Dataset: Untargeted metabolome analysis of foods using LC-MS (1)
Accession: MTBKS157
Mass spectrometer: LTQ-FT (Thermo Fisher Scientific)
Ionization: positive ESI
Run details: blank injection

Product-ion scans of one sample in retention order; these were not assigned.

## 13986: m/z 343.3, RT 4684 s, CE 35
mz        Rel. Int.
325.2     1.00
307.4     0.06
312.0     0.02

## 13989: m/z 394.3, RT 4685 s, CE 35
mz        Rel. Int.
376.1     1.00
377.4     0.91
363.0     0.35
149.9     0.34
381.2     0.33
308.4     0.20
349.7     0.19
219.2     0.17
342.4     0.17
279.5     0.13

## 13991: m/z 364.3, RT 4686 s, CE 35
mz        Rel. Int.
346.1     1.00
277.0     0.40
146.9     0.28
181.1     0.28
347.1     0.27
127.0     0.25
221.4     0.19
223.2     0.17
197.1     0.17
323.1     0.15
151.1     0.15
237.2     0.14
165.1     0.14
120.9     0.13
195.1     0.13
249.2     0.12
329.0     0.12
169.2     0.11
115.0     0.11
355.7     0.11
295.0     0.10
306.1     0.10

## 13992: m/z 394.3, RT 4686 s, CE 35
mz        Rel. Int.
306.0     1.00
266.0     0.66
377.4     0.65
376.4     0.56
235.2     0.33
341.1     0.25
271.2     0.20
356.7     0.20
352.9     0.17
165.2     0.16
254.3     0.08

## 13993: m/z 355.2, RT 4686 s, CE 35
mz        Rel. Int.
337.3     1.00
314.0     0.18
313.2     0.04
225.2     0.04
309.3     0.03
319.8     0.03
331.8     0.02

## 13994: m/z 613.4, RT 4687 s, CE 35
mz        Rel. Int.
596.3     1.00
595.2     0.71
533.3     0.13
411.4     0.10
578.4     0.08
567.0     0.07
551.9     0.07
325.7     0.03
384.6     0.02

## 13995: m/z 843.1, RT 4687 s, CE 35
mz        Rel. Int.
762.3     1.00
699.9     0.54
806.4     0.42
435.5     0.31
558.6     0.22

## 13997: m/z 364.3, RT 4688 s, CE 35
mz        Rel. Int.
346.0     1.00
347.0     0.75
355.2     0.41
133.1     0.29
274.0     0.29
119.1     0.28
301.0     0.21
286.8     0.19
209.2     0.14
259.1     0.10
173.0     0.10
221.2     0.10
141.1     0.10
349.1     0.10
319.7     0.09
207.2     0.09
295.1     0.06
121.1     0.06
147.1     0.06
134.7     0.05

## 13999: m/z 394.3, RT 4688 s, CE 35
mz        Rel. Int.
377.4     1.00
280.8     0.38
347.2     0.33
376.0     0.32
375.3     0.32
241.3     0.25
237.1     0.20
207.1     0.18
350.4     0.17
294.4     0.16
353.4     0.13
351.1     0.12
341.3     0.11
319.5     0.06
282.2     0.06
154.9     0.05
362.5     0.05

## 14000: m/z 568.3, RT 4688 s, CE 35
mz        Rel. Int.
551.2     1.00
445.5     0.11
524.4     0.07
248.0     0.06
313.2     0.05
269.2     0.05
343.2     0.05
234.9     0.04
401.2     0.03

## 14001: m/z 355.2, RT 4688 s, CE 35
mz        Rel. Int.
337.3     1.00
313.9     0.15
319.2     0.06
225.3     0.05
255.1     0.05
323.0     0.04
133.1     0.04
285.8     0.04
338.1     0.04
195.0     0.03
282.1     0.03
189.0     0.03
308.9     0.03
295.3     0.02
177.2     0.02

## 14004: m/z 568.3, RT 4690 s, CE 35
mz        Rel. Int.
551.3     1.00
463.5     0.07
195.3     0.04
447.4     0.03
550.0     0.03

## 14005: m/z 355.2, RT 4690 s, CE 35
mz        Rel. Int.
337.4     1.00
313.8     0.33
267.2     0.11
299.4     0.07
156.9     0.06
336.7     0.05
311.3     0.05
331.8     0.05
225.2     0.03
237.3     0.03
239.3     0.02

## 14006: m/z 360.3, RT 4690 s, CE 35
mz        Rel. Int.
342.2     1.00
311.1     0.39
293.5     0.31
141.0     0.31
232.8     0.27
351.8     0.24
149.0     0.18
207.2     0.18
199.2     0.13
243.1     0.13
201.2     0.12
235.3     0.09
343.1     0.09
307.5     0.09
288.1     0.08
215.4     0.08
193.2     0.08
324.3     0.07
329.2     0.07
147.2     0.06
234.1     0.06
165.2     0.05

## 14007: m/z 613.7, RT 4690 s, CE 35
mz        Rel. Int.
596.1     1.00
492.5     0.66
595.2     0.44
509.3     0.32
202.7     0.27
329.0     0.14
596.9     0.11
310.0     0.10
552.4     0.09
401.3     0.08

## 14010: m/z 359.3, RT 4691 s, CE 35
mz        Rel. Int.
341.3     1.00
251.4     0.27
323.2     0.05
262.2     0.05
343.3     0.05
313.2     0.04
159.2     0.04
207.2     0.04
309.9     0.03
123.0     0.03
331.8     0.03
342.1     0.03
265.2     0.02
292.2     0.02

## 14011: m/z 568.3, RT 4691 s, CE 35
mz        Rel. Int.
551.3     1.00
351.0     0.05
507.1     0.05
568.5     0.03
447.1     0.03
265.2     0.03
173.5     0.02

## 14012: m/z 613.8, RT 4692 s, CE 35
mz        Rel. Int.
596.3     1.00
549.2     0.22
595.1     0.18
439.5     0.14
577.9     0.10
387.4     0.09

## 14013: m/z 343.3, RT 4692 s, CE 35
mz        Rel. Int.
326.3     1.00
198.3     0.13
327.2     0.05
284.1     0.04
193.4     0.04
335.9     0.02
247.0     0.02

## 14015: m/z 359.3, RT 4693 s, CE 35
mz        Rel. Int.
341.4     1.00
251.3     0.22
247.4     0.11
323.3     0.08
324.4     0.07
188.2     0.06
234.8     0.06
315.6     0.05
201.4     0.05
139.0     0.05
317.9     0.04
254.9     0.04
297.3     0.03
281.4     0.03
135.0     0.03
186.8     0.03

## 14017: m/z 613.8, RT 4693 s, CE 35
mz        Rel. Int.
596.3     1.00
507.7     0.14
415.6     0.13
491.5     0.13
508.3     0.09
223.4     0.06
265.1     0.04
313.0     0.03
446.4     0.03
197.8     0.03
552.0     0.02

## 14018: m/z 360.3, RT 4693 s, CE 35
mz        Rel. Int.
342.3     1.00
266.5     0.21
235.0     0.20
324.7     0.16
275.1     0.16
251.9     0.13
289.2     0.13
175.1     0.13
312.3     0.12
318.0     0.12
257.2     0.11
251.0     0.11
329.1     0.11
217.3     0.10
161.1     0.09
165.0     0.08
286.2     0.06
185.0     0.05
314.3     0.05
179.0     0.04
133.0     0.04
153.1     0.04

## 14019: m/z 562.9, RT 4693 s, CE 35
mz        Rel. Int.
545.5     1.00
437.4     0.78
363.4     0.71
553.3     0.63
539.7     0.57
240.8     0.45
526.8     0.41
311.6     0.35
438.1     0.21
418.3     0.17
544.4     0.15
515.7     0.12

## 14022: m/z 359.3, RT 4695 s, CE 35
mz        Rel. Int.
341.3     1.00
251.3     0.18
265.5     0.10
284.1     0.03
169.3     0.03
177.5     0.03
350.2     0.03
359.4     0.03
133.0     0.02
109.1     0.02

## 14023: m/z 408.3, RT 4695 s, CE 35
mz        Rel. Int.
390.1     1.00
323.0     0.51
367.5     0.42
373.3     0.30
332.4     0.29
341.3     0.24
279.0     0.22
354.8     0.18
256.6     0.13
225.5     0.12
269.1     0.09
352.3     0.08
263.2     0.08
209.3     0.05

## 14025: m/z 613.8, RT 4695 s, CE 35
mz        Rel. Int.
596.1     1.00
457.0     0.21
583.6     0.16
579.4     0.09
207.1     0.04
367.2     0.04
570.2     0.03

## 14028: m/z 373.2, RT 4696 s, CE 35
mz        Rel. Int.
285.2     1.00
173.0     0.73
355.3     0.54
328.4     0.53
133.0     0.41
281.2     0.39
256.8     0.27
205.0     0.20
162.8     0.17
348.7     0.15
311.1     0.14

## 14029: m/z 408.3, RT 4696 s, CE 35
mz        Rel. Int.
390.4     1.00
359.2     0.36
391.3     0.29
297.2     0.26
341.2     0.25
379.6     0.22
355.1     0.19
299.5     0.18
264.9     0.17
389.8     0.17
367.2     0.17
372.3     0.16
323.3     0.16
247.5     0.15
226.7     0.08
314.3     0.07
281.0     0.07
373.4     0.06
213.2     0.05
204.7     0.04

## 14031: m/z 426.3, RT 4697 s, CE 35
mz        Rel. Int.
408.3     1.00
319.6     0.62
321.2     0.28
215.3     0.28

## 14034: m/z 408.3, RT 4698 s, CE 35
mz        Rel. Int.
390.4     1.00
359.2     0.85
271.5     0.48
372.5     0.47
354.9     0.30
113.5     0.19
250.2     0.19
273.1     0.16
222.8     0.12

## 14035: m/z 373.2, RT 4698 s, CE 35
mz        Rel. Int.
355.2     1.00
261.1     0.44
99.7      0.29
265.4     0.27
173.1     0.19
337.4     0.17
230.9     0.15
323.0     0.10
279.1     0.08
345.8     0.07

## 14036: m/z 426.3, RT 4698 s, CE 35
mz        Rel. Int.
408.4     1.00
337.5     0.56
286.4     0.26

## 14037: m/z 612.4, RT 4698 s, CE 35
mz        Rel. Int.
595.4     1.00
264.7     0.09
570.9     0.06
278.6     0.06

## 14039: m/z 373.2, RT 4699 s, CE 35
mz        Rel. Int.
355.2     1.00
279.1     0.75
230.9     0.64
325.5     0.50
342.0     0.48
187.0     0.40
271.1     0.24
355.9     0.24
239.2     0.21
265.2     0.12
184.9     0.08
127.9     0.08
211.2     0.08
156.9     0.07

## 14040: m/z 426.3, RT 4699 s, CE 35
mz        Rel. Int.
288.4     1.00
408.2     0.78
343.7     0.37
365.6     0.26
398.5     0.21
409.4     0.16
301.2     0.15

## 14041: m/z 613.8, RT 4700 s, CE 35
mz        Rel. Int.
596.4     1.00
313.4     0.64
597.6     0.46
336.8     0.30
509.7     0.21
328.0     0.16

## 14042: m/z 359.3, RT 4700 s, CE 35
mz        Rel. Int.
342.6     1.00
159.2     0.49
343.4     0.42
253.2     0.33
274.5     0.33
324.8     0.29
261.2     0.26
235.3     0.25
158.0     0.22
122.9     0.16
147.1     0.16
167.2     0.15
241.0     0.15
288.9     0.12
195.3     0.11
169.0     0.10
192.9     0.08
190.7     0.08
154.6     0.08
173.0     0.07
311.1     0.07
252.2     0.06

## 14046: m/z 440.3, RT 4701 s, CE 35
mz        Rel. Int.
432.0     1.00
422.6     0.86
380.3     0.80
312.6     0.71
238.1     0.55
394.5     0.55
387.2     0.47
193.2     0.20
241.5     0.18
390.9     0.16

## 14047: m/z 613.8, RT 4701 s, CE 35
mz        Rel. Int.
461.3     1.00
468.3     0.98
201.6     0.19
597.6     0.19

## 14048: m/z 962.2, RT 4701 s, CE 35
mz        Rel. Int.
610.4     1.00
701.5     1.00
273.1     1.00
946.5     0.30

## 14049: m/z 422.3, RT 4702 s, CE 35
mz        Rel. Int.
355.4     1.00
357.0     0.53
265.2     0.37
405.2     0.31
259.3     0.12
247.3     0.12
386.4     0.11
155.2     0.10

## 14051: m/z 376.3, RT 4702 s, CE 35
mz        Rel. Int.
358.5     1.00
341.4     0.90
281.1     0.76
331.4     0.57
246.4     0.36
173.1     0.26
359.1     0.16
345.5     0.16
326.8     0.15
291.5     0.12
353.6     0.11

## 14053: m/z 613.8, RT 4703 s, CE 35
mz        Rel. Int.
596.6     1.00
362.2     0.48
568.5     0.34
437.1     0.14
265.2     0.14
595.0     0.13
492.8     0.10

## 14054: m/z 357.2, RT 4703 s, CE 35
mz        Rel. Int.
339.3     1.00
336.7     0.16
311.1     0.05
314.3     0.04
315.4     0.04
269.1     0.03
105.1     0.03
226.1     0.03
313.4     0.03

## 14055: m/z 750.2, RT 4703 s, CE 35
mz        Rel. Int.
619.5     1.00
554.4     0.63
263.1     0.36
721.6     0.35

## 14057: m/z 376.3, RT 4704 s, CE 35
mz        Rel. Int.
341.2     1.00
358.6     0.69
359.4     0.50
286.5     0.36
224.7     0.34
185.0     0.22
326.6     0.20
345.4     0.18
232.3     0.14
335.1     0.11
183.1     0.09
291.3     0.07
302.1     0.07
327.3     0.07

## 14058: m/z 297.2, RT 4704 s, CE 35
mz        Rel. Int.
279.2     1.00
239.1     0.14
197.1     0.13
282.3     0.11
255.2     0.07
281.4     0.06
227.1     0.05
126.9     0.04
143.1     0.04
203.5     0.03
223.3     0.03
191.4     0.02

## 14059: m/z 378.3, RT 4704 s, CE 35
mz        Rel. Int.
361.1     1.00
342.4     0.67
343.3     0.45
324.5     0.32
209.7     0.28
214.7     0.27
360.2     0.26
327.9     0.17
334.3     0.16
145.2     0.15
265.0     0.15
329.5     0.14
279.0     0.14
153.0     0.13
149.2     0.11
347.3     0.11
264.2     0.10
278.1     0.09
359.4     0.09
288.9     0.08
307.8     0.07
237.1     0.07

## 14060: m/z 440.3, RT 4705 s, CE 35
mz        Rel. Int.
422.3     1.00
261.0     0.40

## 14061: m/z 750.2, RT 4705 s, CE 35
mz        Rel. Int.
537.2     1.00
340.6     0.32
615.7     0.29

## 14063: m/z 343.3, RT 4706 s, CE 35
mz        Rel. Int.
325.2     1.00
307.4     0.10
311.9     0.03
326.4     0.03
217.9     0.03

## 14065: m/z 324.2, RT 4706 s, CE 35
mz        Rel. Int.
268.2     1.00
212.3     0.03

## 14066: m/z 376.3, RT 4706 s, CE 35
mz        Rel. Int.
359.2     1.00
341.2     0.46
366.6     0.16
301.5     0.08
265.2     0.07
314.3     0.07

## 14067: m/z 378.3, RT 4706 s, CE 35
mz        Rel. Int.
179.2     1.00
360.1     0.97
361.1     0.95
322.1     0.89
197.0     0.77
246.3     0.73
126.9     0.68
137.0     0.68
248.1     0.61
343.2     0.56
250.4     0.54
291.2     0.47
319.2     0.43
337.3     0.40
289.4     0.37
329.2     0.36
169.2     0.36
123.2     0.36
221.2     0.36
177.1     0.27
145.1     0.24
219.2     0.24

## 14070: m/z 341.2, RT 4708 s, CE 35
mz        Rel. Int.
323.3     1.00
173.0     0.07
135.0     0.07
341.1     0.05
255.2     0.04
199.0     0.04
188.8     0.03
230.9     0.03
146.9     0.02
132.7     0.02
217.0     0.02

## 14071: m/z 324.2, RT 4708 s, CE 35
mz        Rel. Int.
268.1     1.00
212.1     0.04

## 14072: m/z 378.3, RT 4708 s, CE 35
mz        Rel. Int.
360.9     1.00
171.2     0.56
172.7     0.45
289.2     0.45
276.1     0.37
361.5     0.37
343.5     0.29
190.1     0.28
346.6     0.27
329.0     0.25
359.9     0.23
123.3     0.15
349.3     0.15
342.5     0.14
339.0     0.13
159.5     0.13
199.9     0.10
220.3     0.09

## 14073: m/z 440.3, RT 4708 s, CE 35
mz        Rel. Int.
342.9     1.00
356.8     1.00
162.2     0.35
311.3     0.32
422.3     0.25

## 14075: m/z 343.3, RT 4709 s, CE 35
mz        Rel. Int.
325.4     1.00
255.3     0.02

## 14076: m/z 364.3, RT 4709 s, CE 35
mz        Rel. Int.
346.0     1.00
347.3     0.73
207.0     0.32
170.6     0.31
147.0     0.29
342.2     0.29
294.9     0.28
225.2     0.25
135.1     0.21
169.1     0.20
223.3     0.20
282.3     0.19
123.1     0.18
251.4     0.16
126.8     0.12
209.1     0.12
328.9     0.11
193.4     0.11
315.0     0.11
354.8     0.10
197.4     0.10
310.2     0.08

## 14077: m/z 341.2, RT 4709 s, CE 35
mz        Rel. Int.
323.4     1.00
285.0     0.07
157.1     0.06
295.1     0.05
305.4     0.05
247.2     0.04
287.3     0.04
299.4     0.04
132.7     0.03
147.0     0.03
191.3     0.03

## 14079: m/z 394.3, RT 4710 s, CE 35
mz        Rel. Int.
338.6     1.00
178.1     0.67
251.1     0.47

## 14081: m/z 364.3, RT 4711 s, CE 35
mz        Rel. Int.
346.2     1.00
183.2     0.22
237.0     0.21
236.1     0.19
211.3     0.15
169.2     0.15
132.9     0.14
147.0     0.12
123.1     0.12
113.1     0.10
207.1     0.09
328.4     0.09
258.3     0.06
120.9     0.06
347.2     0.06
143.1     0.05
219.0     0.05
151.1     0.05
155.0     0.04
140.8     0.04
335.6     0.03
270.1     0.03
